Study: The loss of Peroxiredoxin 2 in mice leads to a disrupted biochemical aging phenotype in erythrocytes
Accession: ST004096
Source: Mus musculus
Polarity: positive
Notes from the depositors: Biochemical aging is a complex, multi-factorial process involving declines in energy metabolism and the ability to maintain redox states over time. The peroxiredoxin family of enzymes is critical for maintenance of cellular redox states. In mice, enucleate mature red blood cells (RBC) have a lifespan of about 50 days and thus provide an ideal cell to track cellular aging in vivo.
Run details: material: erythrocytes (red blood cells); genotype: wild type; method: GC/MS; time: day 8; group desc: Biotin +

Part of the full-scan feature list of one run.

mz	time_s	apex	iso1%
414.8	931	1.1e5	-
146.1	931	8.9e4	-
340.3	931	1.3e5	-
313.0	931	6.1e4	-
192.7	932	9.5e4	-
131.0	932	9.3e4	-
132.2	932	6.8e4	-
134.5	932	6.6e4	-
266.2	933	9.8e4	-
94.3	933	6.2e4	-
269.1	933	8.0e4	-
268.1	933	6.3e4	-
146.5	933	1.3e5	-
149.7	933	6.9e4	-
279.3	933	6.4e4	-
118.1	933	6.1e4	-
95.8	934	2.0e5	-
178.2	934	6.0e4	-
416.2	934	6.7e4	-
431.2	935	6.8e4	-
103.0	935	6.3e4	-
133.1	935	2.4e5	-
415.0	935	1.2e5	-
354.6	935	1.1e5	-
279.0	935	6.1e4	-
269.1	936	7.0e4	-
76.9	936	6.5e4	-
250.2	936	6.1e4	-
205.8	936	1.8e5	-
253.2	936	1.1e5	-
96.6	936	1.7e5	-
221.0	936	1.6e5	-
204.8	936	1.1e5	-
326.1	936	1.1e5	-
146.2	936	9.5e4	-
145.0	936	8.3e4	-
194.0	936	7.1e4	-
149.4	936	6.3e4	-
132.3	937	8.4e4	-
71.3	937	7.3e4	-
